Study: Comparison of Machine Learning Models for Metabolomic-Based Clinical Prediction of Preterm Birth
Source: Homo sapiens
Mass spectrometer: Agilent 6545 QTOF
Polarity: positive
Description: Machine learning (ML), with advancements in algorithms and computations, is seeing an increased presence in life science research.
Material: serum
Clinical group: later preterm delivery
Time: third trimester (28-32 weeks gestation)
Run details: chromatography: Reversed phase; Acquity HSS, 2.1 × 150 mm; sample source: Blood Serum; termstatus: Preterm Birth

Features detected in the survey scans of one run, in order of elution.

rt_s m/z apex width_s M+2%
178 164.068 1.2e3 5 -
178 233.076 9.0e2 4 -
179 296.064 7.3e2 4 -
179 117.540 6.9e2 4 -
179 212.148 5.8e2 5 -
179 116.070 9.0e2 6 -
179 264.612 6.6e2 5 -
180 379.710 2.4e3 4 -
180 138.053 1.5e3 6 -
180 180.062 1.3e3 9 -
180 181.047 1.3e3 6 -
180 212.127 1.0e3 5 -
180 240.128 5.1e2 4 -
180 242.099 1.6e3 5 -
180 220.116 1.1e3 5 -
180 228.120 1.1e3 4 -
180 273.093 9.1e2 4 -
181 231.083 2.5e3 4 -
182 245.099 2.4e3 6 -
182 195.063 1.1e3 11 -
182 437.310 5.7e2 4 -
182 84.960 2.2e3 192 -
182 249.063 6.0e2 5 -
182 214.143 5.7e2 4 -
182 207.023 5.7e2 4 -
182 101.007 5.1e2 3 -
182 121.520 9.4e2 2 -
183 147.030 1.2e3 121 -
183 289.124 6.1e2 6 -
183 231.119 1.6e3 4 -
183 218.137 1.2e3 3 -
183 226.105 2.6e3 5 -
185 168.063 3.2e3 5 -
185 257.148 7.9e2 5 -
185 238.107 1.1e3 4 -
185 192.062 7.2e2 6 -
185 268.115 2.5e3 4 -
185 167.068 1.8e3 5 -
185 257.098 1.7e3 7 -
185 183.072 1.4e3 4 -
185 170.118 1.3e3 3 -
186 171.099 2.8e3 3 -
186 170.081 1.5e3 4 -
186 81.520 1.2e3 28 -
186 227.052 6.0e2 5 -
186 181.071 2.6e3 4 -
186 140.068 2.5e3 24 -
186 185.078 2.5e3 4 -
186 431.224 2.4e3 4 -
186 215.088 1.4e3 5 -
186 184.094 7.8e2 6 -
186 279.131 5.4e2 13 -
186 176.074 1.6e3 5 -
186 276.143 5.4e2 4 -
187 169.096 1.5e3 4 -
187 145.035 7.3e2 96 -
187 201.073 2.5e3 7 -
187 279.169 5.3e2 5 -
187 167.012 4.9e2 81 -
187 61.007 1.3e3 52 -
187 165.052 7.2e2 9 -
188 201.109 1.1e3 5 -
188 144.101 5.4e2 8 -
189 194.079 1.0e3 4 -
189 172.133 1.9e3 4 -
189 182.079 1.3e3 5 -
189 107.541 9.8e2 5 -
189 251.055 6.5e2 3 -
189 144.080 5.4e2 7 -
189 200.127 4.8e2 3 -
189 319.135 7.1e2 6 -
189 224.128 6.6e2 5 -
190 219.053 2.4e3 5 -
190 212.093 6.5e2 8 -
190 280.078 5.5e2 4 -
190 124.075 5.3e2 4 -
190 87.028 7.5e2 6 -
190 183.063 2.3e3 7 -
191 204.159 8.4e2 3 -
191 224.089 7.4e2 10 -
191 173.080 9.6e2 7 -
191 195.110 3.4e3 4 -
191 227.138 3.1e3 4 -
191 300.133 5.2e2 4 -
192 242.100 7.6e2 6 -
192 168.099 9.4e2 4 -
192 193.083 9.3e2 4 -
192 210.074 4.8e2 4 -
192 287.109 1.6e3 4 -
192 183.099 4.7e2 5 -
193 231.083 2.5e3 6 -
193 247.114 1.4e3 5 -
193 146.117 9.6e2 3 -
193 208.094 9.6e2 11 -
193 277.124 4.8e2 10 -
193 185.128 2.9e3 3 -
193 221.090 1.6e3 6 -
193 126.054 7.7e2 4 -
193 126.091 6.1e2 3 -
193 100.112 5.1e2 5 -
194 211.093 2.7e3 24 -
194 108.044 4.7e2 2 -
194 101.950 1.2e3 53 -
194 181.047 4.8e2 6 -
195 180.062 7.7e2 5 -
195 261.121 1.8e3 12 -
195 143.070 1.3e3 4 -
195 165.052 9.0e2 5 -
196 214.143 1.8e3 3 -
196 140.143 5.0e2 3 -
196 276.143 3.3e3 4 -
196 165.112 1.5e3 3 -
196 249.064 8.3e2 4 -
197 404.213 1.7e3 3 -
197 175.034 1.6e3 5 -
197 153.051 1.2e3 5 -
197 169.017 1.1e3 5 -
197 105.525 8.6e2 4 -
197 102.033 6.3e2 3 -
197 144.101 8.2e2 5 -
197 283.164 6.0e2 11 -
197 164.068 8.0e2 5 -
197 244.128 6.0e2 4 -
198 306.149 9.4e2 11 -
198 491.655 5.1e2 4 -
198 256.115 8.9e2 5 -
198 238.104 7.3e2 5 -
198 189.074 5.1e2 4 -
198 273.130 1.0e3 6 -
198 222.112 6.1e2 9 -
199 258.169 1.9e3 4 -
199 255.083 9.2e2 9 -
199 250.105 6.0e2 4 -
199 191.092 1.9e3 4 -
201 199.057 1.6e3 4 -
201 195.073 2.9e3 3 -
201 220.057 7.4e2 3 -
201 582.297 6.1e2 5 -
201 180.101 5.9e2 3 -
201 110.008 4.8e2 115 -
201 182.080 9.9e2 4 -
202 542.292 2.3e3 2 -
202 242.070 6.4e2 4 -
202 254.099 5.6e2 4 -
202 109.064 5.6e2 4 -
202 205.044 5.2e2 2 -
202 127.074 3.3e3 4 -
202 229.104 3.3e3 5 -
202 323.156 1.2e3 10 -
202 145.086 8.6e2 4 -
202 351.151 7.6e2 5 -
202 277.117 4.8e2 8 -
202 247.048 1.6e3 4 -
202 432.208 1.5e3 4 -
202 167.996 7.9e2 3 -
202 464.235 5.7e2 3 -
202 191.029 5.6e2 4 -
203 260.148 1.3e3 5 -
203 485.356 1.2e3 4 -
203 334.172 1.2e3 3 -
203 367.182 1.1e3 4 -
203 445.240 1.1e3 4 -
203 163.034 9.1e2 3 -
203 267.131 8.0e2 4 -
203 241.068 2.0e3 4 -
203 228.132 1.1e3 3 -
203 184.096 7.1e2 4 -
203 395.177 6.5e2 4 -
203 237.074 5.4e2 5 -
204 225.109 2.3e3 8 -
204 321.142 1.3e3 3 -
204 409.193 4.7e2 2 -
204 298.096 5.6e2 3 -
204 299.158 6.6e2 4 -
204 189.123 6.0e2 3 -
205 225.121 1.4e3 2 -
205 194.079 9.2e2 5 -
205 548.378 4.7e2 9 -
205 239.148 2.7e3 3 -
205 139.051 1.6e3 3 -
205 120.080 1.4e3 4 -
205 323.100 1.0e3 3 -
205 256.175 7.6e2 3 -
205 293.146 2.2e3 6 -
205 233.089 7.8e2 3 -
205 223.143 7.5e2 4 -
205 107.541 6.8e2 3 -
206 219.054 1.7e3 3 -
206 208.094 1.0e3 4 -
206 73.064 7.2e2 3 -
206 89.059 5.9e2 3 -
206 201.109 1.8e3 6 -
206 87.028 8.2e2 3 -
207 181.073 1.8e3 3 -
207 167.002 1.2e3 4 -
207 117.102 1.6e3 4 -
207 111.043 1.3e3 3 -
207 173.018 1.1e3 4 -
207 144.101 6.6e2 4 -
207 221.169 7.8e2 3 -
207 104.517 5.1e2 3 -
208 542.292 3.0e3 2 -
208 478.250 1.7e3 5 -
208 200.127 1.1e3 3 -
208 277.115 5.2e2 3 -
208 390.198 3.2e3 4 -
208 257.098 1.7e3 5 -
208 271.114 1.6e3 9 -
208 195.063 1.4e3 4 -
208 302.146 1.2e3 3 -
208 289.048 9.5e2 4 -
208 323.156 7.4e2 3 -
208 247.114 7.3e2 10 -
208 271.078 6.9e2 6 -
209 372.188 3.2e3 14 -
209 409.186 2.8e3 2 -
209 130.065 2.3e3 4 -
209 394.231 1.8e3 6 -
209 142.065 1.2e3 3 -
209 117.057 1.2e3 4 -
209 115.054 7.9e2 3 -
209 306.038 7.1e2 5 -
209 379.182 7.1e2 4 -
209 462.219 5.1e2 7 -
209 635.322 4.9e2 3 -
209 266.099 4.7e2 3 -
209 143.073 2.2e3 3 -
209 249.060 2.0e3 4 -
209 160.075 1.4e3 3 -
209 349.145 1.3e3 3 -
209 160.094 1.0e3 5 -
209 91.054 7.0e2 4 -
209 447.132 6.2e2 2 -
209 446.240 5.8e2 8 -
209 142.538 5.3e2 4 -
209 492.229 4.7e2 2 -
209 431.225 2.9e3 2 -
209 506.245 2.0e3 9 -
209 301.125 1.3e3 4 -
209 243.044 6.3e2 3 -
209 122.025 4.8e2 4 -
210 515.281 9.1e2 3 -
210 617.313 8.5e2 11 -
210 238.106 7.0e2 9 -
210 346.179 6.7e2 3 -
210 256.115 4.9e2 7 -
210 464.234 1.0e3 4 -
210 283.174 5.5e2 3 -
210 163.034 5.0e2 4 -
210 219.110 3.2e3 3 -
210 200.090 1.4e3 4 -
210 161.065 1.0e3 4 -
211 114.091 5.6e2 5 -
211 299.111 5.3e2 8 -
211 269.098 2.3e3 4 -
211 209.137 4.7e2 3 -
212 172.052 9.2e2 3 -
212 259.114 7.7e2 12 -
212 255.131 6.3e2 4 -
212 185.115 6.3e2 4 -
212 236.128 3.3e3 4 -
212 197.128 5.5e2 7 -
212 213.073 1.4e3 5 -
212 237.159 1.0e3 3 -
212 115.075 9.7e2 4 -
212 178.084 8.4e2 14 -
212 240.122 6.2e2 7 -
213 445.240 2.4e3 8 -
213 189.123 7.5e2 3 -
213 177.050 7.4e2 5 -
213 173.107 1.3e3 3 -
213 233.063 1.2e3 3 -
213 315.140 7.2e2 10 -
213 253.154 6.5e2 4 -
213 189.013 5.1e2 5 -
213 168.063 5.0e2 5 -
213 281.112 4.7e2 3 -
213 199.156 6.5e2 3 -
213 167.068 4.8e2 8 -
214 418.225 1.2e3 11 -
214 171.062 9.3e2 4 -
214 410.226 8.3e2 6 -
214 404.213 1.9e3 6 -
214 432.209 1.7e3 6 -
214 448.240 8.8e2 4 -
214 203.044 4.8e2 2 -
215 319.162 2.1e3 9 -
215 299.145 9.6e2 6 -
215 337.172 8.2e2 5 -
215 96.520 7.3e2 5 -
215 291.133 5.6e2 4 -
215 138.090 5.2e2 4 -
215 97.991 4.8e2 5 -
215 261.142 2.3e3 3 101
215 289.124 1.7e3 4 -
215 305.096 1.7e3 2 -
215 131.036 1.4e3 4 -
215 327.077 1.0e3 2 -
215 150.044 9.6e2 3 -
215 105.525 3.2e3 4 -
215 153.052 3.2e3 3 -
215 113.059 2.3e3 4 -
215 543.287 1.3e3 3 -
215 261.064 1.0e3 4 -
215 210.043 8.4e2 4 -
215 193.045 6.7e2 5 -
215 226.015 6.4e2 4 -
215 299.078 6.4e2 2 -
215 240.159 6.2e2 3 -
215 215.022 5.6e2 4 -
216 151.032 2.7e3 4 -
216 545.292 1.4e3 4 -
216 103.590 1.3e3 3 -
216 195.149 7.6e2 3 -
216 126.593 5.6e2 2 -
216 56.049 5.4e2 4 -
216 126.091 2.3e3 3 -
216 148.112 1.0e3 4 -
216 165.138 8.9e2 3 -
216 200.127 8.3e2 3 -
216 298.125 6.3e2 4 -
216 245.099 2.6e3 7 -
216 275.135 7.3e2 8 -
217 182.080 1.7e3 4 -
217 132.102 8.0e2 5 -
217 263.079 7.8e2 6 -
217 211.057 6.7e2 4 -
217 303.140 1.6e3 4 -
217 154.083 6.4e2 3 -
217 158.117 9.5e2 4 -
217 159.065 8.0e2 3 -
217 109.041 5.5e2 5 -
218 212.090 5.1e2 16 -
218 208.094 1.8e3 3 -
218 168.099 9.1e2 4 -
218 345.150 9.0e2 6 -
218 194.080 5.5e2 7 -
219 228.133 6.7e2 3 -
219 189.123 8.6e2 4 -
219 261.134 5.8e2 2 -
220 96.080 7.3e2 4 -
220 124.007 4.8e2 3 -
220 198.083 2.1e3 4 -
220 153.578 6.8e2 2 -
220 76.523 6.8e2 4 -
220 357.210 6.4e2 3 -
220 106.041 5.0e2 5 -
221 102.091 2.8e3 4 -
221 117.549 1.9e3 4 -
221 208.133 7.8e2 5 -
221 171.099 7.8e2 4 -
221 413.214 7.6e2 7 -
221 133.065 7.5e2 2 -
221 97.538 5.9e2 3 -
221 441.162 5.4e2 4 -
221 311.126 5.1e2 2 -
221 185.105 8.5e2 5 -
221 125.535 5.8e2 3 -
222 158.096 9.8e2 6 -
222 232.153 5.2e2 4 -
222 283.165 5.2e2 2 -
222 90.977 5.1e2 38 -
222 256.154 4.8e2 4 -
222 255.170 1.9e3 3 -
223 184.097 1.4e3 4 -
223 344.157 7.3e2 3 -
223 161.064 7.3e2 4 -
223 181.060 4.7e2 4 -
223 238.104 6.8e2 3 -
223 300.200 6.5e2 3 -
224 209.137 1.3e3 2 -
224 180.577 5.7e2 2 -
224 255.086 5.4e2 7 -
224 213.109 2.2e3 5 -
224 163.073 2.4e3 3 -
224 225.043 2.3e3 3 -
224 122.045 1.9e3 3 -
224 81.017 1.3e3 3 -
224 102.032 7.0e2 5 -
224 297.130 6.8e2 4 -
224 142.054 6.2e2 2 -
224 136.046 5.1e2 5 -
225 131.049 1.8e3 3 -
225 110.536 8.6e2 4 -
225 187.096 7.9e2 4 -
225 107.966 6.3e2 44 -
225 130.029 5.9e2 5 -
225 205.102 5.5e2 3 -
225 243.054 5.4e2 3 -
225 242.033 4.8e2 2 -
225 207.062 2.1e3 6 -
225 249.070 1.0e3 4 -
225 169.086 1.0e3 4 -
225 168.100 4.7e2 4 -
225 200.089 1.1e3 3 -
225 240.120 9.3e2 4 -
225 133.538 7.2e2 8 -
225 151.079 6.0e2 2 -
225 273.130 5.9e2 9 -
225 142.544 4.8e2 4 -
